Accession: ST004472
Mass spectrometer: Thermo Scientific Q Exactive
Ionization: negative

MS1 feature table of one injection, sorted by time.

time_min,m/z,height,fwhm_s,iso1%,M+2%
14.15,155.976,1.3e5,6,-,-
14.15,176.895,1.3e5,9,-,-
14.15,350.860,1.3e5,9,28,25
14.15,158.893,1.2e5,11,-,-
14.15,161.894,1.1e5,13,-,-
14.15,342.023,1.1e5,6,-,-
14.15,113.926,8.7e4,7,-,-
14.15,177.903,7.7e4,9,-,-
14.15,393.101,7.1e4,6,-,-
14.15,141.960,6.8e4,6,-,-
14.15,181.937,6.4e4,13,-,-
14.15,162.913,5.7e4,10,-,-
14.15,303.997,4.4e4,21,-,-
14.15,350.172,4.0e4,9,-,-
14.17,278.000,3.7e5,7,-,-
14.17,162.893,3.0e5,11,-,-
14.17,132.923,2.9e5,14,-,-
14.17,217.976,2.0e5,7,-,-
14.17,248.072,1.8e5,7,-,-
14.17,159.894,1.7e5,11,-,-
14.17,156.895,1.5e5,13,-,-
14.17,234.958,1.5e5,11,-,-
14.17,173.986,1.5e5,7,-,-
14.17,416.145,1.4e5,14,-,-
14.17,164.895,1.0e5,16,-,-
14.17,193.911,9.6e4,57,-,-
14.17,138.890,7.8e4,18,-,-
14.17,97.931,6.3e4,33,-,-
14.17,128.045,6.3e4,141,-,-
14.17,150.889,4.3e4,20,-,-
14.19,146.966,2.8e5,6,-,-
14.19,154.947,1.4e5,10,-,-
14.19,194.993,1.2e5,7,-,-
14.19,320.047,9.0e4,7,-,-
14.19,134.845,8.9e4,14,-,-
14.19,292.016,7.9e4,7,-,-
14.19,356.977,7.5e4,10,-,-
14.19,359.125,6.9e4,10,-,-
14.19,232.979,6.3e4,10,-,-
14.19,276.874,6.1e4,11,-,-
14.19,118.899,4.6e4,10,-,-
14.19,209.154,3.8e4,135,-,-
14.19,221.053,3.6e4,10,-,-
14.22,286.177,2.3e5,11,13,-
14.22,215.033,2.1e5,6,23,-
14.22,77.015,1.8e5,14,-,-
14.22,196.994,1.5e5,9,-,-
14.22,189.013,1.3e5,7,-,-
14.22,158.993,1.1e5,10,-,-
14.22,203.028,7.7e4,7,-,-
14.22,245.075,7.7e4,10,-,-
14.22,134.945,7.7e4,9,-,-
14.22,231.060,7.5e4,9,-,-
14.22,104.069,7.4e4,16,-,-
14.22,118.092,5.2e4,13,-,-
14.22,141.071,4.5e4,17,-,-
14.22,221.030,3.8e4,7,-,-
14.22,75.029,3.7e4,36,-,-
14.24,161.045,3.0e5,9,-,-
14.24,99.009,8.3e4,21,-,-
14.24,159.023,6.8e4,20,-,-
14.24,125.024,5.4e4,9,-,-
14.26,290.119,2.3e5,7,9,-
14.26,304.134,1.8e5,9,-,-
14.26,87.009,1.7e5,155,-,-
14.26,407.089,9.5e4,18,-,-
14.26,200.892,4.8e4,11,-,-
14.26,277.033,3.9e4,6,-,-
14.29,261.049,1.7e5,11,-,-
14.29,198.897,1.5e5,17,-,-
14.29,458.191,1.4e5,13,-,-
14.29,247.033,1.3e5,16,-,-
14.29,104.002,7.8e4,10,-,-
14.31,219.002,1.4e5,36,-,-
14.31,472.207,1.2e5,11,-,-
14.31,275.065,4.9e4,16,-,-
14.31,99.971,4.5e4,17,-,-
14.33,96.976,2.5e5,38,-,-
14.33,412.167,1.2e5,14,-,-
14.33,292.827,4.8e4,30,-,-
14.33,214.905,4.6e4,13,-,-
14.36,451.126,1.9e5,11,-,-
14.36,174.934,1.6e5,18,-,-
14.36,157.052,1.5e5,14,-,-
14.36,352.146,1.3e5,13,-,-
14.36,229.093,1.0e5,11,-,-
14.36,335.138,6.5e4,10,-,-
14.36,434.794,5.6e4,26,-,-
14.36,143.978,4.6e4,20,-,-
14.36,549.102,3.7e4,10,-,-
14.38,511.146,2.0e5,11,-,-
14.38,609.124,7.2e4,10,-,-
14.38,450.122,4.3e4,7,-,-
14.38,156.945,4.3e4,23,-,-
14.41,132.946,2.2e5,17,-,-
14.41,296.882,2.2e5,17,-,-
14.41,159.939,1.2e5,16,-,-
14.41,216.994,6.4e4,30,-,-
14.41,228.064,6.1e4,4,-,-
14.41,139.975,5.7e4,27,-,-
14.41,239.968,4.8e4,18,-,-
14.41,97.977,4.3e4,16,-,-
14.41,686.811,4.0e4,7,-,-
14.43,236.861,4.0e5,30,-,-
14.43,408.911,3.7e5,11,9,30
14.43,216.028,3.4e5,20,-,-
14.43,450.921,2.4e5,10,11,31
14.43,350.869,2.1e5,16,-,-
14.43,334.838,1.8e5,27,-,-
14.43,490.856,1.8e5,11,-,-
14.43,394.859,1.7e5,16,-,-
14.43,354.924,1.4e5,11,-,-
14.43,452.901,1.4e5,10,-,-
14.43,290.934,9.4e4,20,-,-
14.43,506.887,9.1e4,11,-,-
14.43,134.943,7.4e4,17,-,-
14.43,143.970,7.2e4,14,-,-
14.43,172.001,6.9e4,18,-,-
14.43,588.833,6.8e4,11,-,-
14.43,448.846,6.7e4,14,-,-
14.43,492.854,6.2e4,10,-,-
14.43,550.877,5.8e4,11,-,-
14.43,548.898,4.7e4,8,-,-
14.43,356.903,4.6e4,11,-,-
14.43,298.880,4.2e4,16,-,-
14.43,494.815,4.0e4,16,-,-
14.43,434.813,3.6e4,11,-,-
14.45,192.957,2.9e5,23,-,-
14.45,256.947,2.6e5,17,-,-
14.45,238.994,1.4e5,23,-,-
14.45,160.968,1.0e5,17,-,-
14.45,238.859,9.7e4,27,-,-
14.45,492.836,9.6e4,11,-,-
14.45,432.815,8.1e4,17,-,-
14.45,336.971,7.2e4,10,-,-
14.45,203.991,6.8e4,33,-,-
14.45,388.911,6.6e4,13,-,-
14.45,314.980,6.0e4,20,-,-
14.45,230.913,5.8e4,21,-,-
14.45,590.813,5.8e4,10,-,-
14.45,336.836,5.8e4,23,-,-
14.45,280.043,5.7e4,24,-,-
14.45,120.012,5.7e4,38,-,-
14.45,328.890,5.6e4,17,-,-
14.45,172.985,5.5e4,13,-,-
14.45,144.973,4.7e4,17,-,-
14.45,293.999,4.3e4,14,-,-
14.45,299.002,4.2e4,24,-,-
14.45,454.899,4.1e4,11,-,-
14.45,356.922,4.0e4,13,-,-
14.45,174.017,3.8e4,21,-,-
14.48,374.949,9.4e4,17,-,-
14.48,159.965,8.5e4,34,-,-
14.48,196.926,6.2e4,20,-,-
14.48,214.955,6.0e4,14,-,-
14.48,396.857,4.8e4,14,-,-
14.48,298.861,4.5e4,23,-,-
14.48,258.945,4.2e4,14,-,-
14.48,494.834,4.2e4,14,-,-
14.48,376.906,4.1e4,17,-,-
14.50,160.993,6.6e4,20,-,-
14.50,95.986,5.0e4,28,-,-
14.50,160.001,4.1e4,33,-,-
14.52,240.020,1.1e5,34,-,-
14.52,106.041,6.5e4,9,-,-
14.52,336.817,5.7e4,33,-,-
14.52,396.838,4.8e4,24,-,-
14.52,96.009,4.3e4,33,-,-
14.52,250.145,3.7e4,100,-,-
14.55,116.959,1.5e5,34,-,-
14.57,84.028,3.8e4,37,-,-
14.57,270.935,3.8e4,24,-,-
14.59,241.012,1.4e5,38,-,-
14.59,130.060,6.5e4,131,-,-
14.59,121.014,4.4e4,30,-,-
14.62,160.949,2.7e5,34,-,-
14.62,204.986,2.1e5,36,-,-
14.69,96.977,7.3e4,34,-,-
14.69,229.009,5.2e4,53,-,-
14.71,106.041,5.4e4,12,-,-
14.76,162.940,2.4e5,19,-,-
14.76,161.944,6.6e4,22,-,-
14.76,117.955,5.5e4,29,-,-
14.76,121.014,4.5e4,14,-,-
14.79,157.053,2.8e5,16,-,-
14.79,95.980,1.1e5,50,-,-
14.79,96.969,7.7e4,30,-,-
14.79,318.864,5.4e4,13,-,-
14.79,248.072,4.5e4,16,-,-
14.79,334.895,3.8e4,14,-,-
14.81,189.013,1.5e5,9,-,-
14.81,220.887,1.0e5,9,-,-
14.81,278.929,9.2e4,9,-,-
14.81,236.918,8.9e4,7,-,-
14.83,136.891,2.1e5,20,-,-
14.83,203.028,1.1e5,7,-,-
14.83,135.895,9.2e4,19,-,-
14.83,204.913,7.0e4,6,-,-
14.83,302.890,6.3e4,6,-,-
14.83,360.932,3.7e4,6,-,-
14.83,132.900,3.6e4,17,-,-
14.86,220.944,1.9e5,8,-,-
14.86,286.916,7.5e4,6,-,-
14.86,138.970,4.1e4,23,-,-
14.86,219.175,3.7e4,34,-,-
14.88,116.972,3.5e5,6,-,-
14.88,196.983,1.9e5,8,-,-
14.88,100.985,1.5e5,8,-,-
14.88,144.975,1.2e5,8,-,-
14.88,162.960,9.2e4,7,-,-
14.88,188.939,6.2e4,6,-,-
14.88,336.971,5.0e4,7,-,-
14.90,260.998,3.9e5,14,-,-
14.90,262.955,3.8e5,10,-,-
14.90,101.981,3.3e5,4,-,-
14.90,143.991,3.3e5,6,-,-
14.90,114.934,2.3e5,6,-,-
14.90,76.970,1.9e5,54,-,-
14.90,232.979,1.8e5,6,-,-
14.90,195.906,1.7e5,11,-,-
14.90,313.171,1.7e5,15,-,-
14.90,118.927,1.4e5,6,-,-
14.90,237.952,1.2e5,4,-,-
14.90,302.947,1.1e5,8,-,-
14.90,310.935,8.7e4,7,-,-
14.90,384.951,8.7e4,7,-,-
14.90,392.938,6.6e4,6,-,-
14.90,82.003,6.1e4,6,-,-
14.90,300.991,4.9e4,10,-,-
14.90,314.930,4.6e4,4,-,-
14.93,278.986,3.7e5,8,-,-
14.93,344.958,2.5e5,10,-,-
14.93,270.942,1.6e5,8,-,-
14.93,173.957,1.0e5,4,-,-
14.93,197.993,9.7e4,8,-,-
14.93,466.953,8.4e4,7,-,-
14.93,131.071,7.1e4,146,-,-
14.93,548.956,6.5e4,7,-,-
14.93,474.940,5.3e4,6,-,-
14.93,362.987,4.8e4,6,-,-
14.95,166.983,4.2e5,9,-,-
14.95,434.948,2.9e5,8,-,-
14.95,442.992,2.6e5,10,-,-
14.95,352.945,2.5e5,7,-,-
14.95,426.961,2.5e5,8,-,-
14.95,508.963,2.1e5,8,-,-
14.95,140.991,1.9e5,7,-,-
14.95,147.946,1.8e5,32,-,-
14.95,235.181,1.5e5,7,-,-
14.95,524.995,1.1e5,10,-,-
14.95,330.988,7.3e4,7,-,-
14.95,156.028,5.8e4,8,-,-
14.95,141.057,5.5e4,6,-,-
14.95,137.036,4.8e4,17,-,-
14.97,180.037,3.4e5,11,-,-
14.97,201.020,2.8e5,14,-,-
14.97,227.004,1.8e5,6,-,-
14.97,137.027,1.7e5,7,-,-
14.97,215.015,1.3e5,7,-,-
14.97,494.969,1.3e5,11,-,-
14.97,395.174,1.1e5,6,-,-
14.97,212.090,9.4e4,7,-,-
14.97,101.006,9.1e4,13,-,-
14.97,209.999,8.9e4,11,-,-
14.97,513.488,8.3e4,5,-,-
14.97,245.097,8.3e4,6,-,-
14.97,117.001,7.2e4,8,-,-
15.00,200.054,4.1e5,9,-,-
15.00,197.048,3.1e5,8,-,-
15.00,156.001,1.9e5,35,-,-
15.00,265.074,1.7e5,6,-,-
15.00,639.955,1.5e5,6,-,-
15.00,299.006,1.3e5,14,-,-
15.00,258.986,1.2e5,9,-,-
15.00,156.998,1.2e5,7,-,-
15.00,638.946,9.7e4,11,-,-
15.00,282.057,8.2e4,9,-,-
15.00,244.130,4.5e4,7,-,-
15.00,630.959,3.7e4,7,-,-
15.02,598.954,4.0e5,12,-,-
15.02,590.967,2.8e5,9,-,-
15.02,576.972,2.0e5,8,-,-
15.02,672.969,1.8e5,14,-,-
15.02,375.178,1.7e5,7,-,-
15.02,267.090,1.5e5,5,-,-
15.02,720.950,1.4e5,8,-,-
15.02,763.964,1.4e5,5,-,-
15.02,425.004,1.3e5,8,-,-
15.02,322.000,1.3e5,9,-,-
15.02,136.991,1.2e5,37,-,-
15.03,470.024,3.3e5,10,-,-
15.03,516.951,2.4e5,10,-,-
15.03,554.489,2.2e5,15,-,-
15.03,344.810,1.7e5,6,-,-
15.03,546.473,1.6e5,5,-,-
15.03,836.975,1.4e5,3,-,-
15.03,676.993,1.1e5,6,-,-
15.03,350.044,5.8e4,12,-,-
15.03,322.995,5.4e4,11,-,-
15.03,918.978,4.7e4,6,-,-
15.04,565.968,1.8e5,8,-,-
15.04,524.966,1.7e5,8,-,-
15.04,754.973,1.5e5,7,-,-
15.04,180.931,1.4e5,21,-,-
15.04,534.993,1.2e5,4,-,-
15.04,770.974,1.1e5,4,-,-
15.04,198.975,1.1e5,13,-,-
15.04,505.471,9.1e4,6,-,-
15.04,283.028,6.4e4,13,-,-
15.04,248.996,6.0e4,8,-,-
15.04,171.027,3.9e4,8,-,-
15.05,504.970,3.3e5,8,-,-
15.05,82.003,2.2e5,6,-,-
15.05,606.969,2.1e5,14,-,-
15.05,331.000,1.4e5,7,-,-
15.05,802.952,1.4e5,11,-,-
15.05,608.989,4.9e4,3,-,-
15.06,329.987,2.6e5,14,-,-
15.06,352.212,1.5e5,11,-,-
15.06,224.999,1.5e5,11,-,-
15.06,681.961,1.5e5,7,-,-
15.06,181.087,1.5e5,17,-,-
15.06,389.005,1.1e5,13,-,-
15.07,647.971,2.6e5,7,-,-
15.07,659.979,1.3e5,2,-,-
15.07,804.463,1.1e5,9,-,-
15.07,268.041,1.0e5,14,-,-
15.08,183.013,1.6e5,16,-,-
15.08,198.074,6.2e4,15,-,-
15.08,868.924,5.3e4,7,-,-
15.09,512.986,3.5e5,10,-,-
15.09,347.019,3.3e5,29,-,-
15.09,99.038,1.2e5,7,-,-
15.09,345.221,1.2e5,4,-,-
15.09,623.981,6.8e4,3,-,-
15.10,731.011,2.1e5,16,-,-
15.10,669.979,1.8e5,3,-,-
15.10,674.980,1.2e5,11,-,-
15.10,340.989,7.5e4,18,-,-
15.10,157.087,6.3e4,4,-,-
15.10,534.493,3.4e5,20,-,-
15.10,128.004,3.3e5,23,-,-
15.10,751.481,3.2e5,4,-,-
15.10,885.962,2.9e5,3,71,-
15.10,412.991,2.2e5,4,-,-
15.10,568.009,1.3e5,3,-,-
15.10,513.487,1.1e5,7,-,-
15.10,374.005,6.1e4,8,-,-
15.10,511.016,4.7e4,3,-,-
15.11,710.480,3.5e5,19,-,-
15.11,956.487,2.4e5,6,-,-
15.11,803.961,2.1e5,3,-,-
15.11,636.492,2.0e5,4,-,-
15.11,343.001,2.0e5,6,-,-
15.11,82.003,1.8e5,6,-,-
15.11,884.956,1.7e5,7,-,-
15.11,344.812,1.4e5,31,-,-
15.11,262.877,1.4e5,19,-,-
15.11,504.995,1.3e5,4,-,-
15.11,997.488,7.3e4,7,-,-
15.11,514.050,5.3e4,10,-,-
15.11,605.017,5.3e4,3,-,-
15.11,72.072,3.8e4,6,-,-
15.12,100.010,1.9e5,3,-,-
15.12,345.219,1.4e5,13,-,-
15.12,381.009,6.8e4,11,-,-
15.12,648.472,6.5e4,4,-,-
15.13,140.981,2.2e5,12,-,-
15.13,715.980,1.2e5,10,-,-
15.13,141.053,1.0e5,5,-,-
15.13,493.491,1.0e5,7,-,-
15.13,927.466,6.2e4,8,-,-
15.14,140.997,3.7e5,3,-,-
15.14,141.063,9.6e4,8,-,-
15.15,265.016,2.4e5,7,-,-
15.15,141.048,2.2e5,15,-,-
15.15,845.966,1.6e5,5,-,-
15.15,98.975,1.1e5,22,-,-
15.15,97.026,5.4e4,3,-,-
15.15,87.009,3.9e4,4,-,-
15.16,140.798,1.9e5,4,-,-
15.16,141.235,1.8e5,4,-,-
15.16,721.958,1.8e5,14,-,-
15.16,224.165,1.5e5,7,-,-
15.16,140.977,7.5e4,17,-,-
15.16,608.989,7.3e4,6,-,-
15.16,181.087,6.9e4,6,-,-
15.17,822.981,2.8e5,18,-,-
15.17,885.963,1.9e5,5,-,-
15.17,688.973,1.8e5,4,-,-
15.17,140.008,1.7e5,8,-,-
15.17,699.501,7.0e4,4,-,-
15.17,526.987,6.9e4,15,-,-
15.17,446.063,4.6e4,6,-,-
15.18,669.478,3.1e5,11,-,-
15.18,429.022,2.4e5,11,-,-
15.18,141.196,2.3e5,4,-,-
15.18,140.838,1.8e5,4,-,-
15.18,915.989,1.6e5,8,-,-
15.18,658.499,1.5e5,6,-,-
